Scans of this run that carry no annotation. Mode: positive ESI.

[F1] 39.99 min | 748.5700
184.0720:58 185.0730:15 186.0802:6 359.2926:25 361.3374:3 364.2694:4 388.2857:15 390.3264:100 607.6599:4 730.6189:14

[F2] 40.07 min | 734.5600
184.0177:100 185.0259:27 186.0038:12 350.2376:2

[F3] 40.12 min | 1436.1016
690.6116:86 704.6296:16 716.6588:9 720.6249:10 730.7261:2 732.6290:2 746.6335:100 747.5186:2 760.6552:13 873.7500:5 929.7017:8 1377.2131:8

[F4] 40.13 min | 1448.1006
690.6259:84 691.6036:75 703.7764:6 704.6658:7 705.6312:10 716.6454:10 717.6823:17 732.6187:14 733.6144:10 746.6287:11 747.7046:3 758.6226:91 759.6218:100 772.6451:14 773.7106:15 873.7473:5 874.7404:5 915.8439:4 929.7668:12 941.7227:7 942.7822:12 1390.1838:11

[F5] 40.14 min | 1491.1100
705.7294:4 706.6130:15 707.6220:15 732.5974:71 733.5905:75 746.7133:10 747.6805:11 758.6235:85 759.6206:100 760.6104:5 772.7112:12 773.6364:12 784.6903:22 785.7334:28 786.6759:4 799.6788:3 915.7716:3 916.6749:7 941.7384:5 942.7461:6 968.7833:4 1432.1359:10

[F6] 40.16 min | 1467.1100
707.7658:2 720.5971:94 721.5948:86 722.3348:3 733.6703:3 734.6750:17 735.6295:14 746.6306:96 747.6437:100 748.7100:4 759.7986:2 760.6855:14 761.6554:17 903.8561:3 904.7611:7 929.7386:4 930.7449:6 1408.2345:11

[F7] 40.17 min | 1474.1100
690.5795:71 691.6559:5 704.6122:11 716.5996:21 730.6759:3 742.6924:3 758.6277:25 772.7585:5 782.6805:3 783.6387:5 784.6402:100 785.3218:4 798.7419:14 873.7906:4 941.7540:2 967.7878:8 1415.2880:7

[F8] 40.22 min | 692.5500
184.0470:100 185.0294:18 186.0344:7 233.1626:5 234.1620:3 451.3224:2 580.4293:2 635.5125:4 636.4734:29

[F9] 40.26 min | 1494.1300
721.7296:3 746.6326:54 747.6437:100 748.6238:56 760.6631:8 761.6521:14 762.6466:8 773.6902:3 774.6321:2 930.7175:5 931.7070:5 1435.2209:6

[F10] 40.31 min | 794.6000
184.0186:100 185.0120:19 186.0065:4 611.5568:3 651.6538:2 652.5945:4 653.5688:29 735.5428:10

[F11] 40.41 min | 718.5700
184.0424:100 185.0164:11 186.0109:3 576.6105:2 577.5674:16 700.6149:2

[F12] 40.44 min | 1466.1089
718.6686:2 719.5875:6 720.6115:95 732.6612:4 733.6338:6 734.5452:16 746.6080:100 747.6854:9 748.6607:3 760.6676:13 903.7083:4 929.7869:4 1407.2051:9

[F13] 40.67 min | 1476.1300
690.7205:5 691.6726:11 692.6317:100 693.6700:7 706.6829:11 716.6723:6 717.6273:7 718.6396:23 730.6700:5 732.6282:8 746.7205:3 758.6510:18 759.7841:8 760.7361:9 772.7318:6 784.0024:4 784.6657:85 785.7314:13 786.7255:7 798.6444:19 967.6687:11 1417.2972:7

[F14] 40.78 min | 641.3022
267.2185:32 339.9725:10 529.3760:11 570.5249:9 571.5255:5 584.4124:6 585.4621:100 622.6121:3 623.7192:14 624.3327:40

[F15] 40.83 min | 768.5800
184.0181:100 184.9990:21 186.0042:6 481.3684:2 526.3707:4 527.3628:7 528.3718:5 585.5220:5 625.5631:2 626.5701:4 627.5586:30 709.5305:24

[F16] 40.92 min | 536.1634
149.0447:43 167.0552:15 221.0842:9 223.0632:9 225.0425:3 239.0946:6 252.2679:2 264.2683:7 281.0508:60 299.0613:100 326.9644:3 341.0173:7 344.9760:25 359.0280:16 415.0359:34

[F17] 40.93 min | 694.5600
184.0731:100 185.0768:28 186.0776:13

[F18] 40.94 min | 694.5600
184.0311:100 185.0264:32 186.0275:14 637.5211:5 638.4509:28

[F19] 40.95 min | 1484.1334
692.5900:79 693.5999:2 706.6008:11 716.6454:14 717.6378:17 718.6335:69 731.7223:2 732.7224:7 766.6537:58 767.6438:23 768.6565:15 780.6775:10 781.7167:2 792.6475:100 793.6543:4 794.6718:3 806.6864:16 875.7506:4 901.7086:4 949.6997:5 975.7784:9 1425.1989:10

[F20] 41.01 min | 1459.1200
692.6075:100 693.6134:79 706.6730:11 707.6383:10 742.6863:2 743.7128:2 766.6325:68 767.6363:76 768.7234:3 780.6467:9 781.7533:14 875.8430:4 876.8003:4 949.7117:6 950.7631:10 1400.2236:7

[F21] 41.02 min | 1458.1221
691.6915:3 692.6418:100 706.6710:10 742.6665:2 766.6471:80 767.7220:4 768.6772:3 780.6707:12 875.7612:5 949.7998:11 1399.2841:5

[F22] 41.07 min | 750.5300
184.0108:2 266.2905:3 267.2828:3 364.2708:78 365.2766:100 366.2859:50 385.2859:20 386.2777:42 387.2845:31 390.3033:2 609.5762:9 731.6170:2 732.5820:34

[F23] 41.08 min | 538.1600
91.0574:9 149.0446:85 150.0432:12 151.0413:23 167.0553:30 221.0843:12 223.0662:10 225.0434:11 264.2685:8 265.2714:10 281.0506:54 282.0511:29 283.0479:58 299.0612:93 300.0620:50 301.0583:100 344.9750:17 345.9764:18 346.9732:44 359.0271:8 361.0251:18 417.0341:22

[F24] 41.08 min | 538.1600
281.0288:12 282.0348:6 283.0374:13 504.1167:8 505.1401:40 519.5397:5 520.2916:26 521.1694:100

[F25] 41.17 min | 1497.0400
690.6147:9 691.6753:15 704.6299:9 705.7788:61 719.9552:9 720.7535:8 730.5133:41 731.6721:39 745.7356:14 755.8623:8 764.6920:13 766.5932:34 767.6313:13 780.7159:8 781.6960:34 790.5922:8 791.9587:8 792.7880:100 793.7122:28 949.7258:16 950.7339:9 975.8265:50

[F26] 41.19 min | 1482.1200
690.6776:5 692.7663:2 716.6148:74 717.2511:3 730.6757:10 766.6472:100 767.4192:2 780.7014:10 790.6711:4 792.6760:12 899.7843:3 949.6594:7 1423.2240:6

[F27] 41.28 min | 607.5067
279.2745:22 495.3008:11 551.3658:100 589.5490:3

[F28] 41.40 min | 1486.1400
692.6201:34 693.6957:42 694.6660:20 718.6469:81 719.6602:100 720.6416:77 732.5634:9 733.7522:10 734.6517:11 744.6711:7 766.6476:60 767.6604:77 768.6642:73 769.6391:10 780.6841:11 781.7246:13 782.6768:16 792.7775:18 793.6559:43 794.6759:30 951.7604:8 1427.2317:20

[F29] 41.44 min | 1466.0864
692.6331:9 693.6809:28 694.7867:14 706.6536:12 707.6172:17 718.6599:36 719.7035:100 720.6865:83 732.7449:25 733.7009:45 734.6325:25 746.6107:97 747.8869:82 748.7209:36 759.7186:10 761.7318:17 762.6411:17 772.9907:9 773.8073:15 774.8203:15 930.7090:14 1407.2302:20

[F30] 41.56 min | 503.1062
91.0574:6 149.0448:100 167.0553:35 221.0843:19 239.0948:14 251.0467:3 264.2692:2 281.0509:58 299.0614:97 326.9657:7 341.0174:10 344.9762:63 359.0280:24 399.0062:2 415.0361:34

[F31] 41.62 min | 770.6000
184.0242:79 185.0233:17 186.0125:5 386.2368:5 487.2356:2 505.2719:4 629.5471:20 647.5546:10 710.5413:2 727.5127:100 728.1850:4

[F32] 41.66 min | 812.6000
184.0320:100 185.0177:21 185.9887:6 207.9525:2 627.5786:48 671.6332:2 753.5399:6 769.5328:4

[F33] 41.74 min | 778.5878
91.0542:3 93.0700:2 95.0854:4 105.0700:2 109.1009:3 117.0694:2 119.0850:3 131.0854:3 132.1381:100 184.0730:96 327.2869:3 637.5174:14

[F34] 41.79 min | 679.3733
184.0155:8 305.3060:15 321.9897:34 323.3076:100 538.6112:3 567.3514:14 622.6749:5 623.4447:80 661.7422:14 662.3887:71

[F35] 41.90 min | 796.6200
184.0496:100 185.0276:17 186.0093:4 655.5966:3 753.5394:12

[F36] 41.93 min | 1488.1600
716.6168:7 718.6573:43 719.6332:77 720.6202:41 732.6389:8 733.6495:12 734.6556:7 742.6316:21 744.6456:10 745.8866:6 746.6412:21 768.6672:62 769.6519:100 770.6439:48 772.7231:12 782.7615:10 783.6879:11 784.6171:9 795.8220:5 902.7155:7 952.7847:7 1429.2279:13

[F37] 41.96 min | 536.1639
91.0575:2 149.0446:44 167.0552:16 221.0840:9 223.0633:8 225.0424:4 239.0947:5 264.2682:3 281.0506:58 299.0612:100 326.9653:3 341.0170:6 344.9757:27 359.0276:14 403.2394:5 415.0356:26 423.2075:11 424.2108:3 479.2699:74 480.2733:26

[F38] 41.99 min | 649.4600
480.2727:7 481.2763:7 535.3324:9 536.3364:61 537.3392:100 592.3994:9 593.4025:28 649.4603:3

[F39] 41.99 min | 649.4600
536.3995:10 537.3902:6 591.5814:11 592.4807:100 593.4056:68 594.2285:3

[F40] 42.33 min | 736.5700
124.9996:5 184.0730:100 185.0767:26 186.0775:11

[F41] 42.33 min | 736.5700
184.0329:100 185.0242:29 186.0146:11 350.2526:4 359.2249:27 376.3157:4 378.2822:94 718.5672:15

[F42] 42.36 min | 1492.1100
706.6315:4 718.7253:6 719.6641:8 720.7507:7 732.6248:100 733.7376:4 734.7063:49 745.7021:6 746.6487:21 748.6169:5 758.5792:54 759.5787:5 760.6439:97 761.5688:8 772.0397:4 772.7246:11 773.8625:10 774.7272:17 915.7584:7 917.7056:4 943.7854:10 1433.2490:17

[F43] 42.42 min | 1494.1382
733.8516:4 734.6251:85 735.5590:2 748.6283:13 760.6310:100 761.6306:4 774.6710:14 917.7484:7 943.7974:5 1435.1740:5

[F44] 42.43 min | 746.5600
184.0498:100 185.0181:10 186.0474:3 386.2336:4 605.5745:8 623.6260:4 703.5368:42

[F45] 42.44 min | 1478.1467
717.6758:2 718.6514:100 719.3342:3 732.6727:12 734.6369:18 735.7592:2 744.6832:27 748.6655:3 758.7605:4 760.6747:66 761.7244:3 774.6470:12 901.7661:2 917.7767:2 943.8242:10 1419.3322:7

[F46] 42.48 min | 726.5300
267.2651:2 361.3032:17 362.3107:33 363.3242:23 364.2983:71 365.2932:100 366.2845:54 585.5815:3 708.6182:34

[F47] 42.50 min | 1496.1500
734.6282:53 735.6261:97 736.6257:53 748.6406:6 749.6205:12 750.7060:9 760.6549:59 761.6362:100 762.6416:66 774.6844:8 775.6327:12 776.6457:9 917.8450:3 918.7880:5 919.8115:4 943.8162:3 944.7679:5 945.8203:5 1437.1716:12

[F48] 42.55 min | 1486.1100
692.6964:5 717.6314:4 718.6648:71 732.6566:15 742.6569:17 744.7395:23 758.7021:2 766.7268:2 768.6160:100 769.6612:5 770.7426:5 782.7620:13 794.7527:12 892.6641:2 901.7738:6 951.7986:8 1427.2800:9

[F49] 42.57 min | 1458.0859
476.5377:10 690.5098:20 692.7465:35 706.8325:4 716.7960:14 718.5511:6 720.7578:5 722.0649:9 723.7802:28 732.7114:6 736.6167:5 738.8969:10 752.6106:17 766.8745:13 767.9392:9 768.7234:100 782.7772:22 881.7130:26 899.7762:10 920.7195:8 952.3915:17

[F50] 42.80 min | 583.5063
145.0774:4 159.1459:3 185.0838:4 189.1643:3 201.1967:4 203.1580:7 261.2875:5 267.2162:5 269.2077:19 271.3117:4 277.2834:6 279.2772:100 281.1500:3 285.2058:14 287.2843:5 297.3679:4 425.5213:5 471.4314:3 491.5006:16 527.3986:33 547.5688:4 565.5593:29

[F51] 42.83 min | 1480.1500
718.6422:53 719.7343:100 720.6946:73 732.7413:9 733.8651:13 734.7654:41 735.6459:28 736.6938:19 744.7225:17 745.7159:55 746.7610:45 759.6941:11 760.6974:57 761.7239:80 762.7457:32 774.7454:8 775.7180:12 776.8048:7 902.7070:7 943.7961:11 944.7941:11 1421.2706:24

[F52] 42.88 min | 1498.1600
124.9992:4 184.0730:100 185.0768:20 186.0778:12

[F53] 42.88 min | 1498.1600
734.6200:20 735.6442:70 736.6403:100 737.6493:58 738.6298:26 749.7228:9 750.8119:11 751.6876:8 760.6459:22 761.6605:73 762.6669:92 763.6520:76 764.6332:24 775.8269:9 776.8307:12 777.7560:8 778.7411:9 919.7854:7 920.8813:8 945.7870:5 946.8334:6 1439.3301:15

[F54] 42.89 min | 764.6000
184.0730:100 185.0767:44 186.0775:43 187.0809:9 188.0818:2

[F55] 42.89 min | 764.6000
184.0218:100 185.0087:47 186.0371:48 187.0403:11 623.6592:4 705.6224:4

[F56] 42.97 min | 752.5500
266.2769:2 267.2650:3 361.2928:15 362.2930:26 363.2887:17 364.2787:60 365.2855:82 366.2497:39 366.8797:3 387.3152:18 388.3103:39 389.3187:30 390.3053:62 391.2995:100 392.2999:57 611.5867:14 733.6194:4 734.6259:60

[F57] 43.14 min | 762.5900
184.0421:100 185.0548:28 186.0354:10

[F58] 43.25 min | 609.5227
135.1367:5 171.1773:4 175.1704:4 213.1722:5 261.2648:5 267.1961:6 269.2683:7 277.3006:4 279.2610:100 281.1351:4 285.2256:7 287.2451:5 305.2852:26 311.2450:9 313.2118:4 355.0582:32 517.5228:9 535.6630:5 553.4113:17 573.6714:3 591.5535:32 592.5690:3

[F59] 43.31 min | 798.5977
184.0107:68 412.3832:2 615.5692:4 657.6099:3 739.5447:100 740.5087:6 755.5619:17 756.6110:3

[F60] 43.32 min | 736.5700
184.0731:100 185.0768:25 186.0775:11

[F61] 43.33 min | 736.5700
184.0379:100 185.0400:28 186.0275:11

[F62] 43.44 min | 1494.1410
734.6731:93 748.6223:12 760.6615:100 774.6771:11 917.7933:5 943.7966:6 1435.1840:6

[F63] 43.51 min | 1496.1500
734.6235:55 735.6510:99 736.5980:53 737.2434:4 748.6650:8 749.6458:16 750.7429:7 760.6244:58 761.6501:100 762.6448:63 774.6501:9 775.6748:16 776.6846:10 847.7421:2 917.7446:3 918.8365:7 919.7587:4 944.7308:7 945.7472:5 1437.2200:13

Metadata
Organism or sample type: Homo sapiens
Instrument: LTQ Orbitrap Velos
Study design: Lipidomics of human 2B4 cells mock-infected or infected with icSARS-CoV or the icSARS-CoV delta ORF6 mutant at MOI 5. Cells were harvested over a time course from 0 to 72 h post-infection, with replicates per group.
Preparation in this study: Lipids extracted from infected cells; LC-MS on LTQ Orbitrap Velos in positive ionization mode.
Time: 12 h post-infection
Treatment: icSARS-CoV delta ORF6 mutant infection
Dose: MOI 5
Method: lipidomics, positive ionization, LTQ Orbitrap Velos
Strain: 2B4
Material: cells
Project: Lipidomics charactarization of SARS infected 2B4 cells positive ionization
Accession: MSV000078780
